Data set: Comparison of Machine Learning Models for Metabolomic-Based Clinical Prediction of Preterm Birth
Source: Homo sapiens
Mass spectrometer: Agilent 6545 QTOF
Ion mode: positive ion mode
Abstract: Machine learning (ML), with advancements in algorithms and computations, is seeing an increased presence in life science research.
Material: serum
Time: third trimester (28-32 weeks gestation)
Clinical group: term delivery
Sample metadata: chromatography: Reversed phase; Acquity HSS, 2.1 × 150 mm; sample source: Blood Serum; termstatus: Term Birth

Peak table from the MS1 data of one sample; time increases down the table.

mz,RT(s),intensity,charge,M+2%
347.158,413,3.9e2,-,-
263.161,414,1.3e3,-,-
264.157,414,1.1e3,-,-
389.213,414,4.3e2,-,-
337.124,414,7.7e2,-,-
492.289,414,4.7e2,-,-
325.161,414,4.5e2,-,-
246.242,415,8.4e2,-,-
202.119,415,4.9e2,-,-
301.197,415,1.1e3,-,-
153.091,415,6.9e2,-,-
355.171,415,6.0e2,-,-
230.175,415,4.5e2,-,-
132.549,415,1.5e3,-,-
125.095,415,1.2e3,-,-
195.137,415,1.1e3,-,-
271.150,415,1.1e3,-,-
142.055,415,9.1e2,-,-
262.140,415,6.2e2,-,-
287.079,415,6.1e2,-,-
302.043,415,5.3e2,-,-
349.161,415,3.8e2,-,-
449.211,416,1.2e3,-,-
222.101,416,1.0e3,-,-
157.122,416,1.0e3,-,-
282.101,416,8.6e2,-,-
135.080,416,6.3e2,-,-
203.127,416,6.3e2,-,-
323.145,416,6.0e2,-,-
443.193,416,5.4e2,-,-
112.036,416,6.1e2,-,-
107.085,416,6.0e2,-,-
339.140,416,3.8e2,-,-
223.130,416,3.8e2,-,-
326.051,416,5.7e2,-,-
198.185,416,5.5e2,-,-
205.083,416,4.1e2,-,-
288.154,416,3.8e2,-,-
209.117,417,1.3e3,-,-
70.991,417,4.7e2,-,-
241.119,417,2.5e3,1,-
223.093,417,1.0e3,-,-
291.119,417,4.6e2,-,-
439.192,417,4.4e2,-,-
251.162,418,8.9e2,-,-
213.146,418,2.2e3,-,-
163.039,418,1.1e3,-,-
279.038,418,8.5e2,-,-
158.153,418,7.5e2,-,-
268.966,418,5.1e2,-,-
137.523,418,4.3e2,-,-
202.216,418,4.2e2,-,-
423.197,418,1.3e3,-,-
217.047,418,9.7e2,-,-
270.962,418,4.9e2,-,-
283.114,419,4.5e2,-,-
331.208,419,4.5e2,-,-
123.080,419,4.3e2,-,-
355.208,419,5.6e2,-,-
255.157,419,5.1e2,-,-
193.119,419,2.6e3,-,-
337.161,420,1.7e3,-,-
316.247,420,5.5e2,-,-
227.127,420,4.1e2,-,-
194.121,421,4.5e2,-,-
259.130,421,3.8e2,-,-
367.171,421,3.7e2,-,-
295.114,421,8.1e2,-,-
169.086,422,6.9e2,-,-
209.151,422,4.2e2,-,-
283.151,422,5.7e2,-,-
186.149,423,7.4e2,-,-
173.164,423,7.4e2,-,-
483.254,423,7.5e2,-,-
535.344,423,5.4e2,-,-
337.197,423,4.5e2,-,-
101.949,424,1.6e3,-,-
233.114,424,1.6e3,-,-
447.290,424,4.4e2,-,-
214.180,424,4.5e2,-,-
142.976,424,1.3e3,-,-
292.151,425,1.1e3,-,-
223.130,425,8.2e2,-,-
133.064,425,6.7e2,-,-
221.114,425,1.7e3,-,-
421.181,425,4.9e2,-,-
123.081,425,4.6e2,-,-
235.027,425,4.5e2,-,-
277.920,425,3.9e2,-,-
291.120,425,9.5e2,-,-
579.370,425,7.8e2,-,-
91.007,425,6.1e2,-,-
230.049,425,6.0e2,-,-
254.173,425,3.9e2,-,-
331.150,425,8.2e2,-,-
189.023,425,7.3e2,-,-
253.104,426,1.4e3,-,-
274.237,426,1.1e3,-,-
315.176,427,2.1e3,1,-
285.130,427,1.1e3,-,-
667.421,427,9.3e2,-,-
214.917,427,3.8e2,-,-
623.396,427,8.6e2,-,-
711.448,427,6.4e2,-,-
327.176,428,7.0e2,-,-
269.136,428,6.4e2,-,-
755.474,428,4.0e2,-,-
171.138,428,3.8e2,-,-
186.956,428,9.2e2,-,-
96.960,428,7.5e2,-,-
367.218,428,7.3e2,-,-
153.128,428,4.7e2,-,-
341.192,428,2.5e3,1,-
247.130,428,5.0e2,-,-
411.747,429,6.0e2,-,-
255.156,429,4.0e2,-,-
270.205,429,6.0e2,-,-
423.198,429,3.8e2,-,-
117.069,429,3.8e2,-,-
279.119,429,5.1e2,-,-
411.244,430,1.2e3,-,-
389.232,430,1.1e3,2,-
292.188,430,6.9e2,-,-
123.080,430,4.6e2,-,-
205.119,430,6.4e2,-,-
295.069,430,5.5e2,-,-
284.960,430,4.1e2,-,-
177.007,430,3.9e2,-,-
209.114,430,2.3e3,-,-
433.258,431,1.3e3,2,-
145.064,431,5.2e2,-,-
329.103,431,4.6e2,-,-
286.956,431,4.5e2,-,-
593.325,431,2.3e3,1,-
227.059,431,1.7e3,-,-
294.158,431,1.6e3,2,-
359.137,431,1.5e3,-,-
382.143,431,1.4e3,-,-
320.182,431,8.7e2,-,-
239.163,431,8.2e2,-,-
171.101,431,7.9e2,-,-
125.095,431,7.7e2,-,-
376.126,431,6.5e2,-,-
381.187,431,6.1e2,-,-
185.569,431,5.4e2,-,-
381.118,431,4.5e2,-,-
373.218,431,1.5e3,-,-
158.154,431,1.4e3,-,-
455.271,431,1.0e3,2,-
587.308,431,8.6e2,-,-
398.108,431,8.4e2,-,-
328.096,431,7.1e2,-,-
404.125,431,6.0e2,-,-
369.122,431,4.9e2,-,-
301.198,432,1.9e3,1,-
477.284,432,8.2e2,-,-
321.166,432,6.2e2,-,-
535.286,432,4.9e2,-,-
626.351,432,6.2e2,-,-
324.213,432,6.0e2,-,-
169.594,432,4.2e2,-,-
332.653,432,3.8e2,-,-
477.785,433,5.4e2,-,-
648.334,433,5.0e2,-,-
311.145,433,5.1e2,-,-
353.193,433,5.7e2,-,-
499.799,433,4.3e2,-,-
246.242,434,8.2e2,-,-
339.177,434,1.7e3,-,-
266.145,434,1.7e3,-,-
499.297,434,7.2e2,-,-
521.310,434,5.3e2,2,-
391.207,434,5.3e2,-,-
285.166,435,4.7e2,-,-
309.166,435,2.1e3,1,-
313.096,435,1.2e3,-,-
233.114,435,9.6e2,-,-
248.116,435,5.6e2,-,-
318.075,435,4.8e2,-,-
223.130,435,3.9e2,-,-
190.000,435,3.9e2,-,-
159.554,435,3.8e2,-,-
263.121,435,2.5e3,1,-
538.251,435,7.1e2,-,-
313.161,435,6.0e2,-,-
490.220,435,5.8e2,-,-
246.118,435,4.6e2,-,-
236.134,435,4.6e2,-,-
455.224,435,3.8e2,-,-
127.112,436,2.6e3,-,-
170.083,436,1.4e3,-,-
150.072,436,1.3e3,-,-
521.261,436,1.2e3,-,-
345.223,436,1.0e3,-,-
109.101,436,8.4e2,-,-
175.080,436,7.1e2,-,-
86.517,436,5.5e2,-,-
375.219,436,4.9e2,-,-
112.990,436,4.7e2,-,-
266.647,436,4.5e2,-,-
459.291,436,4.4e2,-,-
240.129,436,4.1e2,-,-
371.098,436,4.0e2,-,-
172.028,436,2.0e3,-,-
188.000,436,9.8e2,-,-
405.078,436,6.8e2,-,-
255.114,436,6.3e2,-,-
291.156,436,6.0e2,-,-
543.323,436,4.8e2,-,-
145.122,436,3.9e2,-,-
327.140,436,1.3e3,-,-
57.069,436,1.0e3,-,-
255.116,436,6.5e2,-,-
230.144,436,5.8e2,-,-
388.087,436,5.5e2,-,-
283.151,437,8.9e2,-,-
208.169,437,6.0e2,-,-
191.105,438,4.0e2,-,-
265.176,438,1.8e3,1,-
389.249,438,1.3e3,-,-
386.252,438,8.0e2,-,-
499.249,438,9.6e2,-,-
295.069,438,6.7e2,-,-
247.130,439,1.9e3,-,-
70.991,439,5.3e2,-,-
433.275,439,9.9e2,-,-
219.099,439,5.6e2,-,-
477.300,440,6.4e2,-,-
329.194,440,4.6e2,-,-
193.119,441,9.6e2,-,-
255.156,441,5.7e2,-,-
275.124,441,4.3e2,-,-
337.197,441,3.8e2,-,-
159.554,441,1.4e3,-,-
499.230,441,1.0e3,-,-
206.088,441,4.6e2,-,-
271.049,442,1.1e3,-,-
105.033,442,8.3e2,-,-
226.052,442,4.8e2,-,-
216.097,442,1.3e3,-,-
355.143,442,1.1e3,-,-
323.079,442,8.1e2,-,-
455.223,442,8.0e2,-,-
391.207,442,7.5e2,-,-
215.059,442,5.2e2,-,-
210.080,442,1.3e3,-,-
91.504,442,1.3e3,-,-
249.109,442,1.1e3,-,-
243.055,442,1.1e3,-,-
199.180,442,8.8e2,-,-
390.249,442,6.2e2,-,-
256.085,442,4.8e2,-,-
244.226,442,4.7e2,-,-
245.050,442,4.0e2,-,-
337.161,443,2.0e3,1,-
311.182,443,1.4e3,-,-
169.053,443,1.2e3,-,-
296.255,443,7.5e2,-,-
355.210,443,6.3e2,-,-
221.161,443,4.4e2,-,-
122.096,443,3.9e2,-,-
158.154,443,5.5e2,-,-
205.143,444,5.6e2,-,-
332.182,444,1.2e3,-,-
278.172,444,5.3e2,-,-
387.204,444,5.3e2,-,-
402.168,444,5.8e2,-,-
409.217,444,4.5e2,-,-
367.172,445,1.3e3,-,-
129.057,445,7.7e2,-,-
237.109,445,6.2e2,-,-
172.028,445,2.7e3,-,-
299.145,445,5.6e2,-,-
605.355,445,5.5e2,-,-
315.161,445,3.9e2,-,-
188.000,445,2.1e3,-,-
248.116,445,1.8e3,2,-
357.192,445,9.5e2,2,-
307.100,445,7.3e2,-,-
374.165,445,6.1e2,-,-
305.910,445,4.0e2,-,-
439.084,445,3.8e2,-,-
107.966,446,2.5e3,-,-
263.122,446,2.2e3,1,-
57.069,446,1.8e3,-,-
355.194,446,1.5e3,2,-
190.000,446,1.5e3,-,-
319.082,446,1.0e3,-,-
230.248,446,9.5e2,-,-
589.249,446,6.8e2,-,-
574.173,446,5.4e2,-,-
376.183,446,4.9e2,-,-
90.976,446,4.8e2,-,-
345.908,446,4.3e2,-,-
366.682,446,4.1e2,-,-
481.273,446,2.6e3,1,-
240.129,446,2.3e3,2,-
405.077,446,1.7e3,-,-
512.203,446,1.3e3,1,-
475.256,446,1.3e3,1,-
183.069,446,1.3e3,-,-
257.105,446,1.2e3,-,-
365.124,446,1.1e3,-,-
456.282,446,9.8e2,2,-
482.738,446,9.7e2,2,-
369.188,446,9.6e2,-,-
243.941,446,8.7e2,-,-
606.238,446,7.6e2,-,-
364.116,446,7.2e2,-,-
623.229,446,6.7e2,-,-
511.232,446,6.1e2,-,-
401.219,446,5.0e2,-,-
179.069,446,4.7e2,-,-
283.129,446,4.6e2,-,-
326.117,446,4.6e2,-,-
473.065,446,4.6e2,-,-
361.126,446,4.5e2,-,-
388.087,446,2.3e3,-,-
349.156,446,1.3e3,-,-
325.092,446,1.2e3,-,-
223.048,446,7.4e2,-,-
321.084,446,6.9e2,-,-
488.225,446,6.2e2,-,-
456.075,446,6.1e2,-,-
231.143,446,5.5e2,-,-
260.931,446,5.3e2,-,-
245.620,446,5.0e2,-,-
277.921,446,4.7e2,-,-
525.253,446,4.7e2,-,-
288.289,446,4.2e2,-,-
505.284,446,4.0e2,-,-
192.944,446,4.0e2,-,-
371.098,447,2.7e3,1,-
230.144,447,2.6e3,2,-
356.194,447,1.3e3,2,-
366.181,447,1.1e3,-,-
373.663,447,9.2e2,-,-
350.218,447,7.6e2,2,-
145.122,447,7.4e2,-,-
367.124,447,6.1e2,-,-
191.996,447,6.1e2,-,-
226.951,447,5.4e2,-,-
410.069,447,4.4e2,-,-
259.136,447,3.8e2,-,-
310.132,447,3.8e2,-,-
276.156,447,1.6e3,-,-
109.101,447,1.3e3,-,-
287.132,447,4.5e2,-,-
98.975,447,4.4e2,-,-
423.197,447,5.4e2,-,-
304.150,447,5.0e2,-,-
252.128,448,4.7e2,-,-
351.211,448,4.2e2,-,-
170.083,448,2.3e3,2,-
245.114,448,1.4e3,-,-
293.171,448,1.2e3,-,-
112.990,448,8.0e2,-,-
257.171,448,5.0e2,-,-
361.197,448,3.9e2,-,-
313.096,448,8.4e2,-,-
369.223,448,7.0e2,-,-
253.140,448,4.3e2,-,-
290.268,449,1.3e3,-,-
289.140,449,6.4e2,-,-
185.154,449,6.4e2,-,-
310.200,449,5.7e2,-,-
314.200,449,4.8e2,-,-
86.517,449,4.8e2,-,-
353.191,449,4.6e2,-,-
280.188,449,3.9e2,-,-
318.075,449,1.5e3,-,-
175.080,449,8.1e2,-,-
385.182,449,6.6e2,-,-
315.177,449,4.6e2,-,-
223.130,449,4.4e2,-,-
353.156,449,4.2e2,-,-
156.051,449,4.3e2,-,-
313.197,450,2.1e3,-,-
303.155,450,7.1e2,-,-
259.130,450,5.1e2,-,-
365.156,450,4.6e2,-,-
355.171,450,4.5e2,-,-
359.202,450,4.5e2,-,-
255.156,450,4.5e2,-,-
293.135,450,2.1e3,1,-
261.145,450,6.9e2,-,-
421.182,450,4.1e2,-,-
263.161,450,2.4e3,1,-
311.145,450,9.0e2,-,-
403.229,451,3.8e2,-,-
163.112,451,1.5e3,-,-
243.158,451,7.5e2,-,-
261.168,451,3.9e2,-,-
211.130,451,1.0e3,-,-
295.187,451,9.5e2,-,-
217.119,451,7.6e2,-,-
179.104,452,3.9e2,-,-
233.106,452,1.1e3,-,-
104.008,452,3.9e2,-,-
396.239,453,9.7e2,-,-
